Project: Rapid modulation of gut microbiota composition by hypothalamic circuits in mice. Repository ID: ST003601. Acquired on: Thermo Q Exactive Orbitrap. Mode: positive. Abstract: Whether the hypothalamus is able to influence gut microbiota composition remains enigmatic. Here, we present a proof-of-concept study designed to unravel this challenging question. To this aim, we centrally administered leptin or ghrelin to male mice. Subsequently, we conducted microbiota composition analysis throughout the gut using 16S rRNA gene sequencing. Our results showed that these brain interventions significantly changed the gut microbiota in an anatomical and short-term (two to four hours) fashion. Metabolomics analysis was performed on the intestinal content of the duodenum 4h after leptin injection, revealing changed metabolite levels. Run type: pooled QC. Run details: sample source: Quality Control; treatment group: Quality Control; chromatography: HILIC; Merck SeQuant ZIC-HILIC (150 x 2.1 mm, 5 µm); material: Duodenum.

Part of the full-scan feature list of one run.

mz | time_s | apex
160.1332 | 712 | 4.5e5
325.0428 | 712 | 1.7e5
146.1175 | 712 | 1.3e5
174.9381 | 712 | 1.3e5
108.0575 | 712 | 8.5e4
81.0642 | 712 | 7.2e4
132.0656 | 715 | 6.2e5
114.0621 | 715 | 5.5e5
160.0756 | 715 | 5.2e5
236.1491 | 715 | 2.9e5
76.0568 | 715 | 2.5e5
150.0759 | 715 | 2.0e5
107.9668 | 715 | 1.4e5
97.0760 | 715 | 1.4e5
161.1072 | 715 | 1.3e5
142.0862 | 715 | 1.2e5
129.0546 | 715 | 8.4e4
139.0946 | 715 | 8.0e4
155.1178 | 715 | 6.9e4
155.0814 | 715 | 6.7e4
154.0861 | 715 | 6.6e4
97.0634 | 715 | 4.0e4
79.9897 | 718 | 1.8e6
191.1025 | 718 | 1.2e6
166.0533 | 718 | 9.9e5
374.2031 | 718 | 6.3e5
170.0923 | 718 | 4.7e5
77.0364 | 718 | 3.2e5
175.1073 | 718 | 2.5e5
123.0917 | 718 | 2.3e5
360.1872 | 718 | 2.3e5
75.0571 | 718 | 1.7e5
173.0784 | 718 | 1.6e5
135.0915 | 718 | 1.6e5
109.0761 | 718 | 1.4e5
217.1545 | 718 | 1.3e5
179.1035 | 718 | 1.2e5
122.0271 | 718 | 1.1e5
125.1074 | 718 | 1.1e5
228.1956 | 718 | 7.7e4
152.0818 | 718 | 7.0e4
171.1127 | 718 | 6.9e4
176.1071 | 718 | 6.1e4
388.2535 | 718 | 5.3e4
114.0815 | 718 | 4.1e4
177.0246 | 722 | 1.4e6
150.0138 | 722 | 1.1e6
348.0700 | 722 | 7.2e5
60.0447 | 722 | 5.4e5
116.0341 | 722 | 4.3e5
87.0553 | 722 | 3.7e5
114.0339 | 722 | 2.1e5
372.3104 | 722 | 1.6e5
81.9879 | 722 | 1.6e5
333.1764 | 722 | 1.5e5
142.1226 | 722 | 1.3e5
114.0551 | 722 | 1.2e5
130.1087 | 722 | 1.1e5
479.2972 | 722 | 9.7e4
345.1749 | 722 | 9.5e4
115.0502 | 722 | 9.1e4
102.0662 | 722 | 9.0e4
82.0526 | 722 | 8.9e4
153.0658 | 722 | 8.7e4
119.0817 | 722 | 8.6e4
76.0428 | 722 | 8.5e4
96.0574 | 722 | 7.4e4
165.1022 | 722 | 7.0e4
166.0942 | 722 | 5.9e4
102.1278 | 722 | 5.2e4
203.1026 | 725 | 1.6e6
88.0393 | 725 | 7.0e5
173.0209 | 725 | 6.5e5
367.1431 | 725 | 6.4e5
88.1121 | 725 | 3.4e5
219.0975 | 725 | 3.2e5
341.1818 | 725 | 2.3e5
114.0331 | 725 | 2.0e5
347.1921 | 725 | 1.8e5
327.1658 | 725 | 1.7e5
190.1185 | 725 | 1.6e5
195.0028 | 725 | 1.3e5
598.3184 | 725 | 9.9e4
133.0736 | 725 | 9.9e4
114.0765 | 725 | 6.6e4
137.1072 | 725 | 6.4e4
185.0921 | 725 | 5.0e4
432.2799 | 725 | 4.8e4
206.1174 | 725 | 4.4e4
139.0552 | 728 | 6.5e5
178.0086 | 728 | 2.9e5
434.2239 | 728 | 1.2e5
244.1290 | 731 | 9.7e5
568.2910 | 731 | 6.9e5
148.0426 | 731 | 2.5e5
349.1714 | 731 | 2.3e5
306.1293 | 731 | 1.7e5
369.2129 | 731 | 9.5e4
99.0553 | 731 | 5.3e4
80.9931 | 731 | 4.6e4
149.1074 | 731 | 4.2e4
148.9934 | 731 | 4.1e4
221.1130 | 735 | 6.7e5
244.0942 | 735 | 5.8e5
121.0648 | 735 | 3.0e5
158.9640 | 735 | 2.0e5
329.2179 | 735 | 1.7e5
130.0973 | 735 | 1.0e5
326.1340 | 735 | 9.6e4
84.0664 | 735 | 6.7e4
504.2810 | 735 | 5.8e4
138.9952 | 735 | 4.3e4
178.9926 | 735 | 4.1e4
218.1133 | 738 | 6.7e5
152.0220 | 738 | 1.5e5
485.3584 | 738 | 1.5e5
420.2084 | 738 | 1.2e5
390.1975 | 738 | 4.6e4
133.1055 | 741 | 1.0e6
204.0978 | 741 | 9.3e5
319.1608 | 741 | 7.2e5
91.0588 | 741 | 6.0e5
249.1078 | 741 | 3.0e5
407.2650 | 741 | 2.1e5
132.0960 | 741 | 1.2e5
243.1827 | 741 | 1.2e5
349.0542 | 741 | 1.0e5
532.3240 | 741 | 9.1e4
310.1128 | 741 | 6.1e4
437.1334 | 744 | 2.6e5
425.2505 | 744 | 1.2e5
472.3489 | 744 | 5.4e4
205.0818 | 748 | 3.8e5
229.1182 | 748 | 1.5e5
360.1873 | 748 | 1.4e5
141.1134 | 751 | 1.0e6
124.1000 | 751 | 9.2e5
247.1649 | 751 | 3.4e5
276.1577 | 751 | 2.8e5
230.1133 | 751 | 2.5e5
291.1630 | 751 | 1.7e5
430.3018 | 751 | 1.7e5
89.0709 | 751 | 1.5e5
90.0585 | 751 | 1.5e5
435.2711 | 751 | 1.3e5
302.0633 | 751 | 1.0e5
306.2788 | 751 | 7.9e4
759.5709 | 751 | 6.8e4
158.0679 | 751 | 5.3e4
155.0685 | 751 | 4.6e4
138.0549 | 751 | 4.6e4
86.0236 | 751 | 4.5e4
104.0706 | 754 | 1.8e6
640.4389 | 754 | 9.5e5
114.0621 | 754 | 7.5e5
401.2867 | 754 | 5.9e5
83.0577 | 754 | 4.7e5
522.2027 | 754 | 4.5e5
204.0866 | 754 | 2.9e5
114.0341 | 754 | 2.3e5
333.1401 | 754 | 2.2e5
83.0399 | 754 | 1.9e5
499.2659 | 754 | 8.8e4
97.0396 | 754 | 7.1e4
186.0759 | 754 | 6.0e4
504.3179 | 754 | 5.5e4
518.3087 | 754 | 4.6e4
129.0546 | 754 | 4.6e4
182.0302 | 754 | 4.5e4
183.9886 | 754 | 3.9e4
79.9897 | 757 | 1.3e6
123.0552 | 757 | 1.2e6
121.0648 | 757 | 4.4e5
113.0709 | 757 | 3.8e5
132.0978 | 757 | 1.5e5
118.0905 | 757 | 9.4e4
118.0651 | 757 | 9.3e4
130.0610 | 757 | 7.3e4
143.1179 | 757 | 7.1e4
282.2787 | 757 | 5.8e4
126.0914 | 757 | 5.7e4
119.0832 | 757 | 5.6e4
100.0393 | 757 | 4.9e4
786.5987 | 760 | 7.9e4
469.2222 | 760 | 7.5e4
172.0716 | 760 | 6.6e4
179.0637 | 760 | 5.8e4
137.0709 | 760 | 3.8e4
198.0526 | 764 | 1.2e6
498.3394 | 764 | 7.1e5
122.0811 | 764 | 7.1e5
129.1022 | 764 | 3.4e5
146.0923 | 764 | 3.2e5
173.0208 | 764 | 2.4e5
227.1443 | 764 | 2.0e5
128.0817 | 764 | 1.3e5
128.1071 | 764 | 1.1e5
140.0106 | 764 | 1.1e5
305.1451 | 764 | 9.8e4
415.2907 | 764 | 9.3e4
